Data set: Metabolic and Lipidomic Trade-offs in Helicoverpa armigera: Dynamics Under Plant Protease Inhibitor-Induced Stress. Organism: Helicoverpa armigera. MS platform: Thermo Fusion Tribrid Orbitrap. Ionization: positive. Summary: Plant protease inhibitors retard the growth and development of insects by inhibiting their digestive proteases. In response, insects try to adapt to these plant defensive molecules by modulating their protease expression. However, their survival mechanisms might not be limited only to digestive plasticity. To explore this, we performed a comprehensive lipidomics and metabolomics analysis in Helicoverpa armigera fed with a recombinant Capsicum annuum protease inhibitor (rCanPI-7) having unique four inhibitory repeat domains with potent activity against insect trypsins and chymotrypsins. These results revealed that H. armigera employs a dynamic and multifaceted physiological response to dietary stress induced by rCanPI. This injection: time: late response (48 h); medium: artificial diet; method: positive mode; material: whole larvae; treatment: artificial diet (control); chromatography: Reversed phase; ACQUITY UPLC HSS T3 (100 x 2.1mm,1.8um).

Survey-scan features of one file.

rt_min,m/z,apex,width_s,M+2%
1.71,500.273,8.2e5,16,-
1.71,993.587,4.7e5,11,25
1.71,306.277,3.8e5,13,-
1.71,1015.569,1.7e5,7,26
1.71,1035.634,1.4e5,9,-
1.71,608.290,1.2e5,18,-
1.71,1072.566,1.2e5,18,-
1.71,1039.592,1.1e5,11,-
1.71,560.235,8.4e4,15,-
1.71,1118.571,8.3e4,13,-
1.71,279.277,7.7e4,15,-
1.71,658.485,5.6e4,36,-
1.71,465.269,5.3e4,11,-
1.71,463.301,5.1e4,13,-
1.71,852.476,5.0e4,9,-
1.71,526.428,5.0e4,36,-
1.71,1024.638,4.7e4,13,-
1.71,602.273,4.7e4,13,-
1.71,786.596,4.6e4,26,-
1.71,657.431,4.5e4,26,-
1.71,312.163,4.2e4,45,-
1.74,335.256,9.0e5,11,-
1.74,272.293,7.4e5,13,-
1.74,544.261,7.2e5,22,-
1.74,349.319,5.3e5,13,-
1.74,836.536,4.7e5,11,12
1.74,951.541,2.4e5,13,-
1.74,520.237,2.2e5,20,-
1.74,500.309,1.9e5,13,-
1.74,514.230,1.6e5,13,-
1.74,1019.528,1.5e5,13,-
1.74,518.285,1.5e5,11,-
1.74,588.225,1.3e5,26,-
1.74,435.211,1.2e5,18,-
1.74,973.522,1.1e5,9,-
1.74,288.251,1.0e5,13,-
1.74,518.272,7.2e4,9,-
1.74,1041.509,6.8e4,13,-
1.74,1094.547,6.4e4,11,-
1.74,775.591,6.3e4,9,-
1.74,872.536,6.3e4,11,-
1.74,659.339,6.1e4,15,-
1.74,339.278,5.3e4,15,-
1.74,654.453,5.0e4,40,-
1.74,451.311,4.7e4,16,-
1.74,536.211,4.3e4,13,-
1.77,997.546,3.2e5,13,19
1.77,786.521,1.0e5,7,-
1.77,1043.552,9.9e4,13,-
1.77,536.295,7.4e4,16,-
1.77,656.469,6.8e4,55,-
1.77,561.278,6.3e4,14,-
1.77,355.282,5.7e4,27,-
1.77,429.086,5.3e4,44,-
1.77,468.325,4.6e4,15,-
1.77,1065.533,4.5e4,9,-
1.77,315.191,4.4e4,15,-
1.77,517.253,4.1e4,13,-
1.80,490.287,6.3e5,17,9
1.80,478.318,4.4e5,13,-
1.80,422.323,3.6e5,13,-
1.80,419.237,3.0e5,18,-
1.80,407.287,2.9e5,11,-
1.80,478.386,2.8e5,13,-
1.80,340.282,2.6e5,15,-
1.80,806.546,2.5e5,7,-
1.80,506.261,2.0e5,11,-
1.80,408.392,1.8e5,26,-
1.80,299.256,1.8e5,13,-
1.80,362.324,1.7e5,11,-
1.80,281.245,1.3e5,20,-
1.80,293.173,1.1e5,11,-
1.80,504.268,1.1e5,20,-
1.80,355.222,9.1e4,11,-
1.80,299.304,8.2e4,11,-
1.80,277.178,7.8e4,13,-
1.80,878.544,7.6e4,15,-
1.80,818.547,7.6e4,7,-
1.80,661.424,6.9e4,16,-
1.80,1061.574,6.5e4,15,-
1.80,656.211,5.7e4,20,-
1.80,317.266,5.5e4,13,-
1.80,502.370,5.2e4,27,-
1.80,449.323,4.2e4,27,-
1.83,344.313,3.6e5,13,-
1.83,844.562,2.5e5,9,-
1.83,544.276,2.4e5,15,-
1.83,328.318,2.0e5,18,-
1.83,360.241,1.8e5,13,-
1.83,286.308,1.3e5,13,-
1.83,437.371,1.3e5,13,-
1.83,361.230,1.3e5,13,-
1.83,458.263,1.1e5,16,-
1.83,630.384,9.9e4,17,-
1.83,426.258,9.8e4,18,-
1.83,842.547,8.5e4,7,-
1.83,395.274,8.4e4,31,-
1.83,429.269,7.3e4,11,-
1.83,534.315,6.5e4,13,-
1.83,467.298,5.3e4,33,-
1.83,824.536,5.1e4,11,-
1.83,650.194,4.9e4,15,-
1.83,429.217,4.6e4,13,-
1.83,555.851,4.2e4,27,-
1.86,528.302,8.5e5,13,5
1.86,509.284,6.1e5,15,-
1.86,464.274,3.2e5,17,-
1.86,344.277,2.9e5,26,-
1.86,397.198,2.9e5,22,-
1.86,429.365,1.7e5,13,-
1.86,371.324,1.7e5,11,-
1.86,600.373,1.1e5,11,-
1.86,263.126,1.0e5,20,-
1.86,395.228,8.1e4,11,-
1.86,473.263,7.7e4,20,-
1.86,526.310,7.7e4,13,-
1.86,671.446,7.0e4,20,-
1.86,393.306,6.5e4,11,-
1.86,614.388,6.3e4,13,-
1.86,459.353,5.7e4,11,-
1.86,752.510,5.7e4,15,-
1.86,336.308,5.1e4,26,-
1.89,372.308,5.9e5,13,-
1.89,379.254,4.0e5,13,-
1.89,358.329,2.6e5,11,-
1.89,491.274,1.9e5,18,-
1.89,531.265,1.2e5,17,-
1.89,298.272,9.6e4,18,-
1.89,660.430,7.7e4,13,-
1.92,391.254,1.3e5,13,-
1.92,664.459,1.2e5,11,-
1.92,419.180,1.2e5,15,-
1.92,435.154,1.1e5,11,-
1.92,280.261,8.4e4,20,-
1.92,340.228,7.3e4,9,-
1.92,287.219,7.1e4,44,-
1.92,497.305,6.4e4,22,-
1.92,421.291,5.2e4,15,-
1.92,329.322,4.6e4,20,-
1.95,393.258,7.8e5,20,-
1.95,369.272,4.6e5,15,-
1.95,832.562,4.6e5,7,18
1.95,316.282,3.2e5,15,-
1.95,830.546,2.7e5,9,-
1.95,267.170,2.6e5,11,-
1.95,969.588,1.4e5,9,-
1.95,395.287,1.2e5,13,-
1.95,620.432,1.2e5,13,-
1.95,708.484,1.1e5,13,-
1.95,1011.635,7.3e4,7,-
1.95,468.386,7.0e4,15,-
1.95,398.201,6.8e4,22,-
1.95,424.360,5.5e4,18,-
1.95,556.438,5.4e4,22,-
1.95,384.308,5.3e4,13,-
1.95,600.464,4.2e4,18,-
1.98,318.298,8.7e5,16,-
1.98,353.266,6.6e5,18,-
1.98,812.536,5.6e5,9,13
1.98,409.232,3.7e5,18,-
1.98,476.310,2.6e5,11,-
1.98,584.289,2.2e5,14,-
1.98,987.634,1.6e5,9,-
1.98,886.572,1.1e5,7,-
1.98,834.518,8.3e4,11,-
1.98,828.531,8.2e4,9,-
1.98,945.588,8.2e4,9,-
1.98,1009.617,6.9e4,7,-
1.98,512.412,6.4e4,16,-
1.98,461.284,6.3e4,24,-
1.98,445.285,6.1e4,60,-
1.98,533.839,5.1e4,24,-
1.98,1015.593,4.7e4,9,-
1.98,492.350,4.6e4,18,-
2.01,284.293,7.2e5,11,-
2.01,494.304,4.0e5,11,-
2.01,371.276,1.6e5,18,-
2.01,325.319,1.3e5,14,-
2.01,576.407,1.3e5,14,-
2.01,269.245,1.2e5,13,-
2.01,416.334,8.8e4,16,-
2.01,494.287,7.5e4,13,-
2.01,345.280,6.6e4,24,-
2.01,360.344,6.4e4,18,-
2.01,652.276,5.4e4,11,-
2.01,330.298,5.2e4,13,-
2.01,296.256,5.0e4,16,-
2.01,663.450,4.7e4,18,-
2.04,474.256,2.6e5,14,-
2.04,810.520,2.0e5,13,-
2.04,494.294,1.7e5,13,-
2.04,640.341,1.6e5,13,-
2.04,341.204,1.3e5,13,-
2.04,532.344,8.0e4,11,-
2.04,496.237,7.9e4,14,-
2.04,437.345,7.8e4,11,-
2.04,595.282,7.5e4,14,-
2.04,537.299,7.2e4,14,-
2.04,572.433,4.6e4,14,-
2.04,409.191,4.6e4,11,-
2.04,832.502,4.2e4,9,-
2.07,279.157,6.6e5,13,-
2.07,317.112,5.6e5,11,10
2.07,282.277,4.0e5,18,-
2.07,327.250,3.6e5,11,-
2.07,291.230,3.0e5,27,-
2.07,313.271,2.2e5,28,-
2.07,573.300,1.9e5,11,-
2.07,328.355,6.9e4,11,-
2.07,367.204,4.8e4,13,-
2.10,454.289,7.1e5,13,5
2.10,365.206,5.0e5,18,-
2.10,595.356,1.5e5,9,-
2.10,320.285,5.7e4,11,-
2.10,339.190,5.5e4,9,-
2.10,299.198,5.4e4,9,-
2.10,484.381,4.3e4,9,-
2.10,528.406,4.2e4,7,-
2.10,486.376,4.2e4,11,-
2.13,502.312,7.9e5,9,-
2.13,329.266,7.2e5,13,-
2.13,293.245,5.8e5,16,-
2.13,354.334,4.2e5,25,-
2.13,333.180,2.3e5,11,-
2.13,259.204,8.7e4,14,-
2.13,489.342,6.1e4,7,-
2.13,408.247,5.8e4,9,-
2.13,348.220,5.8e4,7,-
2.13,288.920,5.5e4,16,-
2.16,314.339,6.5e5,23,-
2.16,398.324,4.1e5,12,-
2.16,428.370,3.0e5,11,-
2.16,544.336,2.7e5,16,-
2.19,383.287,8.8e5,12,-
2.19,202.076,8.0e5,5,-
2.19,307.224,4.8e5,7,-
2.19,431.253,4.2e5,11,-
2.19,325.235,4.1e5,12,-
2.19,333.297,2.8e5,25,-
2.22,971.602,5.3e5,9,-
2.22,1052.154,4.9e5,14,-
2.22,449.263,2.4e5,24,-
2.22,372.344,2.1e5,11,-
2.25,520.289,7.0e5,12,-
2.25,516.833,6.1e5,9,-
2.25,523.875,5.5e5,28,-
2.25,604.288,3.9e5,26,-
2.25,1030.633,2.7e5,9,-
2.28,1052.653,3.0e5,7,-
2.31,581.305,4.7e5,28,-
2.31,870.663,3.4e5,12,-
2.31,1029.629,3.0e5,12,-
2.31,778.452,2.3e5,21,-
2.34,599.315,8.4e5,19,-
2.34,520.259,4.2e5,12,-
2.34,520.420,3.5e5,19,-
2.34,478.260,3.0e5,10,-
2.34,308.292,2.9e5,17,-
2.34,518.289,2.5e5,12,-
2.37,520.379,9.2e5,16,-
2.37,478.269,8.7e5,17,-
2.37,339.287,7.7e5,33,-
2.37,1001.577,5.2e5,12,-
2.37,1043.624,3.7e5,17,-
2.37,1035.572,2.2e5,23,-
2.37,518.286,2.0e5,12,-
2.39,480.305,5.0e5,14,-
2.39,570.352,2.5e5,16,-
2.42,371.287,3.8e5,14,-
2.42,978.558,2.7e5,23,-
2.42,999.078,2.4e5,23,-
2.42,428.279,1.9e5,9,-
2.42,1048.608,1.6e5,18,-
2.42,305.266,1.2e5,48,-
2.42,999.535,1.1e5,21,-
2.42,318.298,8.4e4,21,-
2.45,501.274,5.8e5,33,-
2.45,1020.101,3.9e5,23,-
2.45,520.261,1.4e5,18,-
2.45,1166.773,1.0e5,23,-
2.48,950.614,9.1e5,12,18
2.48,1006.623,7.0e5,16,18
2.48,964.576,3.6e5,16,36
2.48,1051.614,3.3e5,18,-
2.48,478.263,2.3e5,11,-
2.48,928.632,1.5e5,11,-
2.48,999.580,1.4e5,11,-
2.48,908.567,1.1e5,11,-
2.51,460.278,7.1e5,26,-
2.51,1040.625,6.1e5,14,-
2.51,886.585,3.8e5,12,-
2.51,1027.664,2.9e5,11,-
2.51,300.287,6.6e4,28,-
2.54,977.554,4.4e5,30,-
2.54,447.259,2.0e5,12,-
2.54,418.386,1.1e5,14,-
2.54,282.277,7.5e4,21,-
2.57,366.334,7.6e5,14,-
2.57,1052.617,3.4e5,12,-
2.57,466.289,2.7e5,16,-
2.57,307.224,2.3e5,18,-
2.57,1042.083,1.6e5,16,-
2.57,325.235,1.6e5,18,-
2.57,410.407,1.5e5,28,-
2.57,722.500,9.0e4,12,-
2.57,1130.636,8.4e4,18,-
2.57,985.617,7.8e4,11,-
2.57,979.561,7.2e4,12,-
2.57,972.596,6.7e4,9,-
2.57,1164.759,6.3e4,16,-
2.60,1031.092,1.9e5,19,-
2.60,545.326,1.6e5,23,-
2.60,1022.608,1.4e5,18,-
2.60,1049.646,1.3e5,11,-
2.60,1010.069,1.1e5,12,-
2.60,675.441,1.0e5,23,-
2.60,506.285,1.0e5,11,-
2.60,332.313,8.1e4,20,-
2.60,431.252,7.3e4,9,-
2.60,410.299,6.6e4,12,-
2.63,1041.582,7.0e5,14,14
2.63,560.288,2.6e5,26,-
2.63,511.300,2.3e5,20,-
2.63,792.451,1.0e5,9,-
2.63,886.608,9.3e4,9,-
2.66,849.663,9.2e5,12,15
2.66,1028.605,1.9e5,25,-
2.66,520.399,1.3e5,20,-
2.66,315.154,8.3e4,20,-
2.66,835.976,8.0e4,7,-
2.66,330.304,6.2e4,14,-
2.66,323.219,5.9e4,12,-
2.66,396.342,5.0e4,13,-
2.69,840.567,8.9e5,25,-
2.69,610.305,6.0e5,27,-
2.69,522.252,3.6e5,25,-
2.69,914.603,1.3e5,16,-
2.69,634.448,1.1e5,11,-
2.69,493.289,1.1e5,23,-
2.69,504.303,8.5e4,20,-
2.69,658.227,8.2e4,16,-
2.69,438.339,6.3e4,13,-
2.69,328.561,5.9e4,12,-
2.69,394.313,5.0e4,14,-
2.72,330.346,4.9e5,14,-
2.72,330.323,4.4e5,11,-
2.72,590.240,1.4e5,21,-
2.72,862.549,1.3e5,13,-
2.72,330.352,1.1e5,14,-
2.72,816.621,1.1e5,12,-
2.72,330.356,9.1e4,12,-
2.72,317.206,5.9e4,12,-
2.72,783.568,5.8e4,29,-
2.72,324.287,5.6e4,30,-
2.72,343.219,5.4e4,16,-
2.72,373.292,5.3e4,11,-
2.72,740.261,5.2e4,12,-
2.72,327.250,5.0e4,30,-
2.72,373.376,4.9e4,29,-
2.72,538.228,4.8e4,16,-
2.72,546.290,4.3e4,14,-
2.75,395.274,5.0e5,16,-
2.75,355.282,3.8e5,20,-
2.75,530.317,3.0e5,25,-
2.75,510.279,1.4e5,18,-
2.75,590.422,1.3e5,20,-
2.75,352.316,1.2e5,12,-
2.75,678.292,1.1e5,20,-
2.75,425.211,1.0e5,14,-
2.75,397.303,8.8e4,23,-
2.75,746.279,8.5e4,14,-
2.75,403.230,8.4e4,12,-
2.75,394.326,8.3e4,12,-
2.75,372.344,7.7e4,16,-
2.75,568.258,5.2e4,18,-
2.75,1050.586,5.1e4,11,-
2.75,547.279,4.6e4,21,-
2.75,512.302,4.3e4,21,-
2.78,532.351,1.0e6,20,20
2.78,330.325,3.2e5,9,-
2.78,1058.645,1.3e5,9,-
2.78,784.580,7.5e4,14,-
2.78,322.272,6.4e4,14,-
2.78,499.321,6.2e4,20,-
2.78,575.393,5.6e4,14,-
2.78,370.329,5.1e4,25,-
2.78,312.259,4.9e4,20,-
2.81,838.551,9.8e5,18,-
2.81,539.316,2.7e5,14,-
2.81,411.248,1.5e5,16,-
2.81,518.336,1.2e5,23,-
2.81,486.290,1.2e5,14,-
2.81,525.250,1.2e5,13,-
2.81,555.289,1.1e5,11,-
2.81,647.445,8.4e4,29,-
2.81,316.282,7.3e4,21,-
2.81,303.306,6.4e4,12,-
2.81,467.298,5.0e4,30,-
2.81,415.423,4.5e4,25,-
2.81,335.196,4.3e4,16,-
